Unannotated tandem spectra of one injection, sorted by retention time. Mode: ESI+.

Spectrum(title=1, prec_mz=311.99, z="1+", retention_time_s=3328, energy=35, ions=[(203.98,22),(206.01,9),(211.12,7),(245.37,8),(246.08,59),(247.10,17),(248.06,30),(269.93,53),(282.99,16),(284.00,100)])

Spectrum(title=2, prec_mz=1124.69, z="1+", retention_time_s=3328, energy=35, ions=[(994.58,7),(995.62,7),(1065.70,93),(1066.64,100),(1105.72,20),(1106.65,23)])

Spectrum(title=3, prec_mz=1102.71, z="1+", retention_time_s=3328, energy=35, ions=[(485.32,22),(486.25,19),(647.31,32),(648.33,22),(665.27,100),(666.31,43),(1043.45,15),(1044.44,14),(1083.65,25),(1084.60,37)])

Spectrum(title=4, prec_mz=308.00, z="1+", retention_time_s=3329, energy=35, ions=[(175.06,9),(202.11,30),(208.08,6),(209.14,8),(244.01,83),(245.13,12),(265.95,59),(280.02,100)])

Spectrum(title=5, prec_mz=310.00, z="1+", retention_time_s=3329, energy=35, ions=[(177.08,6),(202.04,8),(204.03,19),(209.21,6),(244.02,28),(245.21,9),(246.07,53),(247.13,8),(267.92,52),(281.98,100)])

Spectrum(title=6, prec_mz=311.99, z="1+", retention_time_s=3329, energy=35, ions=[(204.06,20),(206.03,10),(210.06,6),(246.08,55),(247.10,17),(248.05,27),(269.06,6),(269.90,49),(283.17,16),(284.05,100)])

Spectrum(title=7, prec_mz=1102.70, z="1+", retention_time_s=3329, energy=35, ions=[(485.25,21),(486.20,16),(647.27,29),(648.33,13),(665.24,100),(666.28,40),(1043.42,12),(1044.45,16),(1083.54,20),(1084.46,24)])

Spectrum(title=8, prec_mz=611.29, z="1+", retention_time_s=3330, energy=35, ions=[(195.08,14),(366.24,10),(397.27,44),(398.28,96),(399.30,22),(437.20,12),(448.26,41),(449.23,100),(450.22,28),(578.35,25)])

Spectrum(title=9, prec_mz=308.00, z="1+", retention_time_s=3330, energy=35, ions=[(175.06,11),(202.08,31),(208.11,8),(209.19,9),(244.01,90),(245.10,13),(265.94,55),(280.02,100)])

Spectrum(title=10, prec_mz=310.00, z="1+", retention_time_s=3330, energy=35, ions=[(202.01,10),(203.97,20),(208.07,4),(209.10,6),(244.06,29),(245.10,6),(246.08,56),(247.13,7),(267.91,46),(282.01,100)])

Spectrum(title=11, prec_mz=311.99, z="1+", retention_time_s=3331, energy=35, ions=[(177.07,6),(204.12,18),(206.13,9),(246.07,61),(247.12,13),(248.01,32),(249.10,6),(269.99,60),(282.92,8),(284.09,100)])

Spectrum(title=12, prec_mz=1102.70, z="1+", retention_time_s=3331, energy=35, ions=[(485.32,28),(486.29,17),(647.33,33),(648.40,31),(665.27,100),(666.27,84),(892.50,15),(1044.46,23),(1083.57,17),(1084.68,44)])

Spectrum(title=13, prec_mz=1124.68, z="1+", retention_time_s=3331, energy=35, ions=[(994.56,8),(995.69,7),(1065.65,100),(1066.64,99),(1105.67,24),(1106.63,24)])

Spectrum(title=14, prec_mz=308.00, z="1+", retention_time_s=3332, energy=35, ions=[(175.09,9),(202.01,23),(208.10,7),(209.04,8),(244.06,82),(245.11,12),(266.00,49),(280.04,100)])

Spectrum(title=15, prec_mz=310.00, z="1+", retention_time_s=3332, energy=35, ions=[(176.99,6),(201.97,8),(204.00,15),(209.05,5),(244.03,26),(245.26,9),(246.13,49),(247.11,7),(268.00,50),(281.94,100)])

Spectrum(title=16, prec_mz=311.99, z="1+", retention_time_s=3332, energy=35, ions=[(177.05,6),(203.93,20),(206.04,10),(211.11,7),(246.03,64),(247.15,15),(248.11,29),(270.00,58),(283.27,12),(284.02,100)])

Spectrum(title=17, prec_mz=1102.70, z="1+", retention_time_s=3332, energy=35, ions=[(485.33,20),(486.27,29),(647.34,33),(648.39,26),(665.29,100),(666.39,89),(892.58,16),(971.52,12),(1044.33,28),(1084.47,35)])

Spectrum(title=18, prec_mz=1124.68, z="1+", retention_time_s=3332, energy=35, ions=[(994.59,6),(995.65,7),(1038.63,4),(1065.70,74),(1066.68,100),(1096.65,4),(1105.69,17),(1106.68,27)])

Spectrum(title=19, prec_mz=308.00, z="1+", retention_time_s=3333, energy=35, ions=[(174.99,8),(201.98,27),(208.11,8),(209.16,9),(244.01,90),(245.12,13),(265.96,51),(279.99,100)])

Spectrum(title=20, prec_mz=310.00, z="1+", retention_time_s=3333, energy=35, ions=[(202.06,8),(204.01,16),(208.09,5),(209.04,6),(244.09,31),(245.09,6),(246.04,52),(247.14,8),(268.03,50),(282.03,100)])

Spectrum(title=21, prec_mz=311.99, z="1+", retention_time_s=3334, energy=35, ions=[(204.01,16),(206.04,8),(210.07,7),(211.05,7),(246.07,57),(247.10,17),(248.07,30),(269.99,49),(283.21,19),(284.02,100)])

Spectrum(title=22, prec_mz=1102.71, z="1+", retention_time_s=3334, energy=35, ions=[(485.30,21),(486.23,15),(647.38,34),(648.45,18),(665.31,100),(666.32,59),(892.43,11),(1044.51,18),(1083.76,19),(1084.61,26)])

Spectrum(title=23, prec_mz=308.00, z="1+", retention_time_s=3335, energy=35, ions=[(175.03,7),(202.09,25),(208.10,6),(209.15,9),(244.02,89),(245.04,11),(265.96,59),(280.01,100)])

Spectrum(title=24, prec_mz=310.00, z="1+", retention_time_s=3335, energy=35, ions=[(177.05,6),(202.07,10),(203.94,21),(209.11,8),(244.14,28),(245.18,7),(246.04,57),(247.13,9),(267.92,59),(282.00,100)])

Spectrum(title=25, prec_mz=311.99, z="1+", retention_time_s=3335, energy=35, ions=[(204.05,21),(206.08,10),(210.13,6),(211.19,6),(246.06,58),(247.02,19),(248.00,32),(269.96,51),(283.18,17),(284.05,100)])

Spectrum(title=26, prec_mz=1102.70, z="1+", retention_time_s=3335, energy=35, ions=[(485.40,20),(486.33,11),(647.26,27),(648.31,16),(665.26,100),(666.25,43),(1043.43,13),(1044.42,13),(1083.53,17),(1084.62,27)])

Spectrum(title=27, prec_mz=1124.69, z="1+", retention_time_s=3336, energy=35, ions=[(994.66,6),(995.65,6),(1065.69,80),(1066.66,100),(1096.63,4),(1105.80,20),(1106.78,21)])

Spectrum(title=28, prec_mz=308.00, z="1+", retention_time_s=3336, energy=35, ions=[(175.01,8),(201.97,29),(208.10,8),(209.11,9),(244.07,87),(245.08,13),(266.01,53),(279.99,100)])

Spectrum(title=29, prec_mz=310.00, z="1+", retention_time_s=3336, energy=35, ions=[(176.97,5),(202.05,8),(204.12,15),(209.12,5),(244.06,30),(245.07,5),(246.04,54),(247.09,8),(267.96,49),(282.07,100)])

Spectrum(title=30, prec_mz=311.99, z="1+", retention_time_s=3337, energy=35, ions=[(176.98,6),(203.97,20),(206.09,6),(210.15,6),(246.03,62),(247.01,12),(248.08,28),(269.96,57),(283.11,7),(284.04,100)])

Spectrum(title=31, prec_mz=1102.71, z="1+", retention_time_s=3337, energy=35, ions=[(485.27,27),(486.20,22),(647.28,31),(648.28,16),(665.26,100),(666.28,75),(892.44,10),(1044.47,30),(1083.75,14),(1084.56,25)])

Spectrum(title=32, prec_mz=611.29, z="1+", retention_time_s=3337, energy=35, ions=[(195.08,14),(397.28,45),(398.26,97),(399.27,22),(437.20,14),(448.17,41),(449.21,100),(450.22,28),(578.21,29),(579.33,12)])

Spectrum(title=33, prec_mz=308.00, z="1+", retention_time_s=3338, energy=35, ions=[(175.07,8),(202.08,28),(208.10,7),(209.16,10),(244.07,93),(245.12,12),(266.02,52),(280.00,100)])

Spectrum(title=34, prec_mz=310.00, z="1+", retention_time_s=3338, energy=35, ions=[(177.06,5),(201.96,8),(203.94,16),(209.08,5),(244.07,25),(245.11,5),(246.15,57),(247.09,7),(268.07,43),(282.01,100)])

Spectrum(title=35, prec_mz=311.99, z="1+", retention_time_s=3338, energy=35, ions=[(176.92,5),(203.98,20),(206.10,8),(210.12,4),(211.09,7),(246.12,50),(247.22,13),(248.13,27),(269.94,55),(283.90,100)])

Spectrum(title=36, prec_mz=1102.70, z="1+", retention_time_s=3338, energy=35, ions=[(485.31,23),(486.25,15),(647.27,30),(648.30,13),(665.24,100),(666.28,39),(1043.37,13),(1044.43,13),(1083.56,20),(1084.70,25)])

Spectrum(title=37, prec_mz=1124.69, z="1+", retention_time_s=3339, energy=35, ions=[(994.55,9),(995.69,7),(1065.65,100),(1066.66,97),(1095.60,4),(1096.65,5),(1105.69,24),(1106.67,27)])

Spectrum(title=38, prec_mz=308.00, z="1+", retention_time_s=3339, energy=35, ions=[(175.09,7),(201.98,25),(208.10,6),(209.13,8),(244.05,84),(245.13,9),(265.96,48),(280.02,100)])

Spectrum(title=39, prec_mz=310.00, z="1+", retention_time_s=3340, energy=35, ions=[(202.09,10),(203.95,17),(208.12,5),(209.15,6),(244.01,28),(245.18,12),(246.08,53),(247.13,8),(268.02,50),(281.98,100)])

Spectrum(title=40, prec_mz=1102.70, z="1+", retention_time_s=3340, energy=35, ions=[(485.24,23),(486.23,19),(647.28,25),(648.33,18),(665.32,100),(666.26,52),(1043.46,17),(1044.49,16),(1083.64,24),(1084.67,32)])

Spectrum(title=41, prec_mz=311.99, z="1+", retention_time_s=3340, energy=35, ions=[(177.03,5),(203.99,20),(206.03,8),(211.07,7),(246.02,61),(247.15,16),(248.11,29),(269.90,58),(282.98,12),(283.96,100)])

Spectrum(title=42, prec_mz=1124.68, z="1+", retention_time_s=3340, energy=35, ions=[(994.63,7),(995.65,5),(1065.72,100),(1066.63,77),(1105.67,23),(1106.64,20)])

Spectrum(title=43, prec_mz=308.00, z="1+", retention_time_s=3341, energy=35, ions=[(174.95,10),(202.05,30),(208.09,9),(209.14,10),(244.08,94),(245.16,13),(265.94,58),(280.00,100)])

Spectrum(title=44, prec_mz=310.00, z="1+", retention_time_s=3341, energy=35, ions=[(176.91,6),(202.06,9),(204.04,17),(209.10,5),(244.08,26),(245.08,5),(246.06,63),(247.13,9),(267.99,51),(282.05,100)])

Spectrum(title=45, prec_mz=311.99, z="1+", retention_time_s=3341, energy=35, ions=[(177.09,6),(204.00,17),(206.09,9),(245.23,6),(246.05,59),(247.08,13),(248.07,35),(269.90,56),(283.14,10),(284.00,100)])

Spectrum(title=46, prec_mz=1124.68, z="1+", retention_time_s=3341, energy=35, ions=[(994.57,7),(995.61,8),(1065.62,100),(1066.62,94),(1095.64,5),(1105.66,23),(1106.67,25)])

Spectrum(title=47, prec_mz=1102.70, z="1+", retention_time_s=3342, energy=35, ions=[(485.28,18),(486.24,15),(607.27,11),(647.32,28),(665.28,100),(666.31,28),(1043.37,15),(1044.38,10),(1083.56,23),(1084.58,21)])

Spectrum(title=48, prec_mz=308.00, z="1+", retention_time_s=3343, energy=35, ions=[(175.10,8),(202.09,26),(208.07,8),(209.14,10),(244.14,84),(245.19,12),(266.00,55),(279.99,100)])

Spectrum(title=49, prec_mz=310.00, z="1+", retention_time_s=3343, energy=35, ions=[(202.03,10),(203.94,21),(208.06,6),(209.14,5),(244.09,26),(245.07,6),(246.03,57),(247.11,8),(267.98,54),(281.96,100)])

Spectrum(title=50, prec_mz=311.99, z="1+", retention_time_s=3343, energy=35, ions=[(176.99,6),(203.95,19),(206.05,10),(211.12,8),(246.02,65),(247.09,17),(248.07,31),(269.96,56),(283.02,13),(283.98,100)])

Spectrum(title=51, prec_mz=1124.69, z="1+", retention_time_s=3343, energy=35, ions=[(994.59,7),(995.65,7),(1065.73,91),(1066.65,100),(1105.67,21),(1106.69,26)])

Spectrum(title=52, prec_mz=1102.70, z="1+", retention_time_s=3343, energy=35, ions=[(485.29,24),(486.28,22),(607.33,14),(647.34,31),(648.28,23),(665.32,100),(666.28,61),(1044.55,26),(1083.65,20),(1084.69,36)])

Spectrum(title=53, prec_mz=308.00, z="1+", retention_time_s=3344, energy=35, ions=[(174.96,9),(202.04,29),(208.12,6),(209.11,9),(244.03,86),(245.09,12),(265.93,52),(280.06,100)])

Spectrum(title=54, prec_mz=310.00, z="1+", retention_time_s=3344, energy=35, ions=[(177.09,5),(202.04,8),(204.02,17),(209.19,6),(244.08,27),(245.13,9),(246.09,53),(247.04,8),(267.92,54),(281.93,100)])

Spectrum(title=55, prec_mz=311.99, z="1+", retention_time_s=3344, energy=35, ions=[(177.03,6),(203.94,16),(205.96,12),(210.25,5),(211.07,6),(246.02,64),(247.10,11),(248.14,29),(269.99,53),(283.96,100)])

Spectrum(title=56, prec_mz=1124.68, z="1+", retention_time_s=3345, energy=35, ions=[(994.55,7),(995.62,7),(1065.68,94),(1066.65,100),(1096.67,4),(1105.68,23),(1106.73,25)])

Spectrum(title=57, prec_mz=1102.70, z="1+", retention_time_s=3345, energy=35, ions=[(485.30,18),(486.28,12),(647.31,27),(648.30,10),(665.26,100),(666.37,19),(892.40,9),(1043.42,13),(1083.58,23),(1084.56,18)])

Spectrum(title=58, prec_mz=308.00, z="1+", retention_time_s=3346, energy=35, ions=[(175.09,7),(202.07,29),(208.10,8),(209.20,9),(244.05,90),(245.03,14),(265.91,52),(280.02,100)])

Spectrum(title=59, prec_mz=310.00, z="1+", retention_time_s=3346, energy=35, ions=[(176.97,5),(202.09,9),(204.08,18),(209.12,6),(244.06,28),(245.25,10),(246.09,56),(247.05,8),(267.97,61),(282.00,100)])

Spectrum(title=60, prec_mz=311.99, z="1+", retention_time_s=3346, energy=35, ions=[(177.08,6),(203.95,21),(206.04,9),(211.10,6),(246.04,52),(247.12,15),(248.07,29),(269.91,52),(283.02,10),(283.99,100)])

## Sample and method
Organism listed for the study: Brassica oleracea var. capitata
Instrument: LTQ-FT (Thermo Fisher Scientific)
Sample: treatment: 6t compost; tissue: leaf; organism: Brassica oleracea var. capitata; cultivar: YR Seisyun
Dataset: Effect of compost for cabbage metabolites
